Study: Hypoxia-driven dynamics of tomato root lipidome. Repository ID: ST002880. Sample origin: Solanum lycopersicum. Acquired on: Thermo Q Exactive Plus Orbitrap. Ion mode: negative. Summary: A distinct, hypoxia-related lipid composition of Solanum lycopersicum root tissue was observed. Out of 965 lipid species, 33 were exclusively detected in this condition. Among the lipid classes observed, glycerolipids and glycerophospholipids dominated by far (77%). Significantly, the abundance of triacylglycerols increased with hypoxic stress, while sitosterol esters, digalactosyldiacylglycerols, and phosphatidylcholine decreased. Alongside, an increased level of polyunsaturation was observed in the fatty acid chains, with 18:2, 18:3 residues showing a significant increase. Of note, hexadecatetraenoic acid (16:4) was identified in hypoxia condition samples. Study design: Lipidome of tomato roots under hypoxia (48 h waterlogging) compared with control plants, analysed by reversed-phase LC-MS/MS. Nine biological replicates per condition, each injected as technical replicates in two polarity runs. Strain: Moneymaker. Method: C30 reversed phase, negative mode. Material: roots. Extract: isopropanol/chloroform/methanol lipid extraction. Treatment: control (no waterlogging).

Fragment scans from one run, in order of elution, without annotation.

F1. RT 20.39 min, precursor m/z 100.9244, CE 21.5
m_z=100.9321 | rel_int=100; m_z=100.9245 | rel_int=35;
m_z=99.9243 | rel_int=34; m_z=100.9440 | rel_int=13;
m_z=101.0233 | rel_int=1

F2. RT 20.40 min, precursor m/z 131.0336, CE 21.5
m_z=113.9249 | rel_int=100; m_z=99.9241 | rel_int=48;
m_z=87.0435 | rel_int=31; m_z=85.0644 | rel_int=24;
m_z=131.0340 | rel_int=21

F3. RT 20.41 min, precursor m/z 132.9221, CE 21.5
m_z=115.9193 | rel_int=100; m_z=132.9220 | rel_int=19;
m_z=100.9321 | rel_int=6; m_z=116.9195 | rel_int=4

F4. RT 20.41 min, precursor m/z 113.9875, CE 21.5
m_z=68.9942 | rel_int=100; m_z=69.9975 | rel_int=85;
m_z=113.9875 | rel_int=18; m_z=70.9518 | rel_int=14;
m_z=97.9297 | rel_int=11; m_z=70.9551 | rel_int=5;
m_z=57.0328 | rel_int=3

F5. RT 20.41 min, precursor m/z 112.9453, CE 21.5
m_z=68.9942 | rel_int=100; m_z=69.0713 | rel_int=5

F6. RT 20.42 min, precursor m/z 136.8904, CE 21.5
m_z=136.8905 | rel_int=100; m_z=93.0331 | rel_int=11;
m_z=93.0444 | rel_int=7; m_z=74.1047 | rel_int=3

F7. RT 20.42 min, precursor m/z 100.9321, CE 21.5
m_z=100.9321 | rel_int=100; m_z=70.9352 | rel_int=3;
m_z=70.9310 | rel_int=1

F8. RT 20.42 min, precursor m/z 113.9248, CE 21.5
m_z=113.9248 | rel_int=100; m_z=69.9975 | rel_int=95;
m_z=68.9942 | rel_int=90; m_z=97.9298 | rel_int=11;
m_z=59.0487 | rel_int=3; m_z=75.0520 | rel_int=2

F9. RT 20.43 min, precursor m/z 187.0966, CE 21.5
m_z=187.0968 | rel_int=100; m_z=125.0958 | rel_int=47;
m_z=159.8928 | rel_int=31; m_z=143.8975 | rel_int=29;
m_z=158.8922 | rel_int=23; m_z=142.8970 | rel_int=17;
m_z=99.9243 | rel_int=4

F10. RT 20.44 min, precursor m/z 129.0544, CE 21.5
m_z=71.2212 | rel_int=100; m_z=85.0278 | rel_int=69;
m_z=71.2176 | rel_int=63; m_z=62.4544 | rel_int=31

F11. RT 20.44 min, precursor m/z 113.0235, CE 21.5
m_z=68.9942 | rel_int=100

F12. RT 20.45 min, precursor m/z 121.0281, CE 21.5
m_z=121.0281 | rel_int=100; m_z=71.2198 | rel_int=10;
m_z=71.2232 | rel_int=6; m_z=71.2147 | rel_int=4;
m_z=53.3749 | rel_int=4; m_z=73.0055 | rel_int=3;
m_z=116.4426 | rel_int=3

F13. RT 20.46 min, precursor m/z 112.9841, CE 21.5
m_z=68.9942 | rel_int=100; m_z=112.9842 | rel_int=10

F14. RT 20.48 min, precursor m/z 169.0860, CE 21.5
m_z=125.0959 | rel_int=100; m_z=169.0863 | rel_int=38;
m_z=71.0487 | rel_int=8; m_z=125.0591 | rel_int=7

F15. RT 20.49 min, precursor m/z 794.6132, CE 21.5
m_z=112.9842 | rel_int=100; m_z=68.9943 | rel_int=9;
m_z=568.3080 | rel_int=2

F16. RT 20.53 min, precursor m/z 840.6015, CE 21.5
m_z=158.9744 | rel_int=100; m_z=115.9194 | rel_int=35;
m_z=100.9322 | rel_int=16; m_z=636.9919 | rel_int=3;
m_z=279.2354 | rel_int=3

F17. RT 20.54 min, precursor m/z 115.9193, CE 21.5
m_z=115.9193 | rel_int=100; m_z=99.9243 | rel_int=12;
m_z=70.3023 | rel_int=3

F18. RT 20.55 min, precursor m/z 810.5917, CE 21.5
m_z=158.9743 | rel_int=100; m_z=115.9194 | rel_int=40;
m_z=100.9321 | rel_int=14; m_z=324.7104 | rel_int=5;
m_z=764.9182 | rel_int=5; m_z=219.2634 | rel_int=5;
m_z=558.5656 | rel_int=5; m_z=423.4168 | rel_int=4;
m_z=327.3034 | rel_int=4; m_z=486.4717 | rel_int=4;
m_z=252.8543 | rel_int=4; m_z=69.0532 | rel_int=4;
m_z=74.0732 | rel_int=4; m_z=62.9360 | rel_int=4

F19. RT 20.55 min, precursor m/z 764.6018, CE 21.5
m_z=112.9841 | rel_int=100; m_z=68.9941 | rel_int=11;
m_z=132.1229 | rel_int=3; m_z=228.7925 | rel_int=3;
m_z=223.1584 | rel_int=3; m_z=235.7626 | rel_int=3;
m_z=63.8963 | rel_int=2

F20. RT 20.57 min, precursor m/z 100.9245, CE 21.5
m_z=100.9321 | rel_int=100; m_z=100.9245 | rel_int=36;
m_z=99.9243 | rel_int=34; m_z=100.9441 | rel_int=13;
m_z=100.8991 | rel_int=1

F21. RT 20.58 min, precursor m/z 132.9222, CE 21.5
m_z=115.9193 | rel_int=100; m_z=132.9221 | rel_int=21;
m_z=100.9321 | rel_int=6; m_z=116.9192 | rel_int=4;
m_z=70.9320 | rel_int=3

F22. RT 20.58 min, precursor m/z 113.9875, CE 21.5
m_z=68.9942 | rel_int=100; m_z=69.9975 | rel_int=95;
m_z=113.9875 | rel_int=15; m_z=97.9299 | rel_int=12;
m_z=70.9503 | rel_int=11; m_z=70.9544 | rel_int=4;
m_z=59.0486 | rel_int=3

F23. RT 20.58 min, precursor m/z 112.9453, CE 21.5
m_z=68.9942 | rel_int=100

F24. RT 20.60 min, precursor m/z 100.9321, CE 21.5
m_z=100.9321 | rel_int=100; m_z=70.9346 | rel_int=4

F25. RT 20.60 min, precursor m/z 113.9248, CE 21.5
m_z=113.9248 | rel_int=100; m_z=68.9942 | rel_int=89;
m_z=69.9975 | rel_int=81; m_z=70.0987 | rel_int=15;
m_z=97.9297 | rel_int=11; m_z=70.1028 | rel_int=6;
m_z=59.0485 | rel_int=3; m_z=57.0330 | rel_int=2;
m_z=89.0572 | rel_int=2

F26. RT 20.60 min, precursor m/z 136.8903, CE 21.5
m_z=136.8904 | rel_int=100; m_z=93.0329 | rel_int=9;
m_z=93.0444 | rel_int=7; m_z=67.9602 | rel_int=4;
m_z=105.9730 | rel_int=3

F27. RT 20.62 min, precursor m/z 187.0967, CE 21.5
m_z=187.0968 | rel_int=100; m_z=125.0958 | rel_int=46;
m_z=159.8929 | rel_int=31; m_z=158.8923 | rel_int=27;
m_z=143.8970 | rel_int=19; m_z=70.9155 | rel_int=18;
m_z=142.8970 | rel_int=15; m_z=113.9246 | rel_int=3;
m_z=66.9337 | rel_int=3; m_z=57.0454 | rel_int=3

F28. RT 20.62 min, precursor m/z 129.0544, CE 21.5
m_z=71.2206 | rel_int=100; m_z=71.2165 | rel_int=51;
m_z=85.0281 | rel_int=50; m_z=71.2239 | rel_int=45;
m_z=115.8145 | rel_int=35; m_z=109.5438 | rel_int=31;
m_z=99.9246 | rel_int=28

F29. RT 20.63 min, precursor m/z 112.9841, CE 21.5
m_z=68.9942 | rel_int=100; m_z=112.9842 | rel_int=11;
m_z=70.0335 | rel_int=2

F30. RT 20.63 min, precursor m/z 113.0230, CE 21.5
m_z=68.9942 | rel_int=100
